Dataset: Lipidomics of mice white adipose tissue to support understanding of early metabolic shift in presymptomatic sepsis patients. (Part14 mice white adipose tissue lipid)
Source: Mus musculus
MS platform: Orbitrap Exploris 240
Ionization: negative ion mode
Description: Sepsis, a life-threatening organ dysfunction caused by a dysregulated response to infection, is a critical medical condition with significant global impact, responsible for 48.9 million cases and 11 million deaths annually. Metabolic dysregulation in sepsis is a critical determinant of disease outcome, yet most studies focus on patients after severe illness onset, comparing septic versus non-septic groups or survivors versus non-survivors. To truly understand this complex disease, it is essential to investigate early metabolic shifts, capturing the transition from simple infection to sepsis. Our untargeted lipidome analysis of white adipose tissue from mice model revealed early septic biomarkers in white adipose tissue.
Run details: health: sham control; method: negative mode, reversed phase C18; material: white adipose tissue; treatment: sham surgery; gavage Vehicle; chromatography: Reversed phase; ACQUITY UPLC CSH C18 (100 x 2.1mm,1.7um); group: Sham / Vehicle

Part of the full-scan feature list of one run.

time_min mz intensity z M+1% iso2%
0.55 222.811 2.1e6 - - -
0.55 207.837 1.7e6 - - -
0.55 205.840 1.6e6 - - -
0.55 219.845 1.2e6 - - -
0.55 201.802 9.7e5 - - -
0.55 221.842 7.5e5 - - -
0.55 255.822 5.4e5 - - -
0.55 257.819 5.0e5 - - -
0.55 209.834 4.9e5 - - -
0.55 216.822 3.0e5 - - -
0.56 241.824 2.0e6 - - -
0.56 243.820 1.5e6 - - -
0.56 228.846 9.3e5 - - -
0.56 242.898 8.0e5 - - -
0.56 230.843 6.3e5 - - -
0.56 244.895 5.5e5 - - -
0.56 206.855 5.4e5 - - -
0.56 278.828 4.2e5 - - -
0.56 265.904 3.6e5 - - -
0.56 264.830 3.5e5 - - -
0.56 245.817 2.9e5 - - -
0.56 280.825 2.3e5 - - -
0.58 217.866 4.4e5 - - -
0.61 225.897 2.6e5 - - -
0.62 210.950 1.2e6 - - -
0.62 256.955 1.1e6 - - -
0.62 221.025 5.6e5 - - -
0.62 493.242 2.9e5 - - -
0.63 291.885 1.4e6 - - -
0.63 301.914 1.3e6 1 16 40
0.63 282.989 1.3e6 1 11 6
0.63 293.882 9.6e5 1 19 15
0.63 451.016 6.8e5 1 23 16
0.63 300.999 6.3e5 - - -
0.63 311.943 5.9e5 - - -
0.63 337.890 4.8e5 - - -
0.63 339.887 3.5e5 - - -
0.63 347.919 3.5e5 - - -
0.63 469.941 2.6e5 1 38 -
0.64 339.955 1.2e6 1 18 16
0.64 299.026 9.4e5 - - -
0.64 461.977 6.6e5 1 31 19
0.64 507.983 4.3e5 1 40 28
0.64 327.862 4.2e5 - - -
0.64 405.925 3.6e5 - - -
0.65 329.927 2.2e6 1 24 41
0.65 224.027 1.6e6 1 9 9
0.65 225.008 1.2e6 - - -
0.65 225.025 1.2e6 - - -
0.65 241.039 9.9e5 - - -
0.65 385.961 8.9e5 1 28 -
0.65 479.030 4.4e5 1 40 20
0.65 329.859 4.1e5 - - -
0.65 387.000 3.9e5 1 32 -
0.65 497.954 3.8e5 1 45 59
0.65 431.985 3.2e5 - - -
0.65 342.992 2.6e5 - - -
0.65 421.956 2.5e5 1 28 48
0.65 369.897 2.3e5 - - -
0.66 375.932 1.7e6 1 17 42
0.66 535.996 1.5e6 1 41 28
0.66 309.963 1.3e6 1 16 13
0.66 365.903 1.1e6 1 19 68
0.66 319.080 9.6e5 1 13 -
0.66 384.000 7.8e5 1 28 15
0.66 459.998 5.2e5 1 44 19
0.67 299.934 1.3e6 - - -
0.67 327.976 3.5e5 - - -
0.67 338.005 2.9e5 - - -
0.67 329.973 2.8e5 - - -
0.68 301.931 5.1e5 1 15 -
0.69 289.906 5.0e5 1 11 69
0.70 610.014 4.9e5 1 51 39
0.71 401.950 4.9e5 - - -
0.71 232.764 3.3e5 - - -
0.71 534.018 3.0e5 - - -
0.71 479.943 2.9e5 - - -
0.71 509.918 2.4e5 - - -
0.73 684.034 1.7e6 1 60 34
0.73 300.963 8.5e5 - - -
0.73 441.919 7.6e5 1 30 35
0.73 302.961 6.5e5 - - -
0.73 433.006 6.3e5 1 30 -
0.73 407.940 4.3e5 - - -
0.73 426.952 3.6e5 - - -
0.73 411.979 2.7e5 - - -
0.74 299.043 1.9e6 1 13 -
0.74 317.037 7.3e5 - - -
0.74 374.244 5.7e5 - - -
0.74 371.041 4.2e5 - - -
0.74 323.970 3.3e5 - - -
0.74 441.901 3.3e5 - - -
0.74 687.015 2.8e5 - - -
0.74 481.962 2.5e5 - - -
0.74 267.002 2.5e5 - - -
0.75 315.058 1.5e6 1 22 13
0.75 203.087 1.1e6 - - -
0.75 373.045 8.4e5 1 27 -
0.75 351.034 6.1e5 1 22 52
0.75 538.062 6.1e5 - - -
0.75 420.250 5.8e5 - - -
0.75 338.984 4.6e5 - - -
0.75 209.155 4.0e5 - - -
0.75 253.144 3.3e5 - - -
0.75 540.058 3.3e5 - - -
0.75 606.040 2.4e5 - - -
0.75 398.036 2.3e5 - - -
0.76 225.025 1.4e6 - - -
0.76 381.987 8.8e5 1 20 -
0.76 574.038 7.8e5 1 37 87
0.76 423.936 7.8e5 1 26 49
0.76 240.059 6.4e5 - - -
0.76 321.982 6.3e5 1 25 -
0.76 375.024 4.8e5 1 41 -
0.76 339.056 4.5e5 1 34 56
0.76 429.050 4.1e5 - - -
0.76 570.846 3.3e5 - - -
0.76 487.113 2.6e5 - - -
0.76 384.949 2.6e5 - - -
0.76 476.011 2.4e5 - - -
0.76 335.117 2.3e5 - - -
0.77 503.084 2.0e6 1 46 29
0.77 224.027 1.9e6 1 11 -
0.77 226.006 1.3e6 - - -
0.77 227.004 1.1e6 - - -
0.77 433.964 1.1e6 1 26 -
0.77 459.980 7.7e5 1 29 -
0.77 399.035 6.0e5 - - -
0.77 241.056 5.9e5 - - -
0.77 405.011 5.5e5 1 30 -
0.77 203.074 3.8e5 - - -
0.77 201.071 2.5e5 - - -
0.78 449.951 1.6e6 1 27 47
0.78 530.043 1.2e6 1 39 -
0.78 439.922 9.9e5 1 25 -
0.78 371.958 8.9e5 1 21 -
0.78 377.946 5.8e5 - - -
0.78 327.034 5.7e5 - - -
0.78 328.955 5.3e5 - - -
0.78 396.959 5.2e5 - - -
0.78 668.003 4.8e5 1 44 49
0.78 517.986 4.3e5 - - -
0.78 423.016 2.7e5 - - -
0.78 553.962 2.7e5 - - -
0.78 687.034 2.5e5 - - -
0.79 461.019 6.5e5 1 26 -
0.79 367.918 6.3e5 1 23 -
0.79 265.148 5.1e5 - - -
0.79 444.988 5.0e5 1 38 -
0.79 414.995 4.7e5 - - -
0.79 329.030 3.5e5 - - -
0.79 451.970 3.5e5 - - -
0.79 758.053 3.1e5 - - -
0.79 386.930 3.0e5 - - -
0.79 361.929 2.9e5 - - -
0.80 301.006 6.2e5 - - -
0.80 505.046 4.6e5 - - -
0.80 490.993 3.9e5 - - -
0.81 580.042 1.4e6 1 35 -
0.81 568.014 1.4e6 1 40 63
0.81 549.090 1.1e6 1 45 -
0.81 299.150 4.2e5 - - -
0.81 297.153 2.9e5 - - -
0.82 818.110 2.2e6 1 74 52
0.82 399.901 1.1e6 1 21 100
0.82 283.066 8.7e5 1 22 -
0.82 612.024 7.1e5 1 55 -
0.82 451.016 6.7e5 1 26 -
0.82 391.963 6.1e5 - - -
0.82 407.933 3.5e5 - - -
0.82 367.987 3.5e5 - - -
0.82 583.937 3.3e5 - - -
0.82 674.029 3.3e5 - - -
0.82 654.042 3.3e5 - - -
0.82 389.076 3.1e5 - - -
0.82 459.912 3.1e5 - - -
0.82 653.101 2.9e5 1 59 37
0.82 444.040 2.7e5 - - -
0.82 585.934 2.3e5 - - -
0.83 373.039 2.4e6 1 22 18
0.83 285.065 1.7e6 1 19 16
0.83 429.987 1.5e6 1 32 10
0.83 682.054 1.4e6 1 51 38
0.83 603.991 1.2e6 1 60 99
0.83 622.052 7.9e5 1 52 -
0.83 401.992 6.6e5 1 20 -
0.83 413.924 5.9e5 - - -
0.83 415.086 5.4e5 1 32 -
0.83 403.895 4.8e5 - - -
0.83 565.012 4.4e5 1 58 26
0.83 607.985 4.3e5 - - -
0.83 434.010 4.1e5 - - -
0.83 417.046 4.0e5 - - -
0.83 469.941 4.0e5 - - -
0.83 596.055 3.5e5 1 49 -
0.83 311.223 3.3e5 - - -
0.83 234.761 3.0e5 - - -
0.83 445.041 2.7e5 - - -
0.83 567.101 2.7e5 - - -
0.83 417.962 2.6e5 - - -
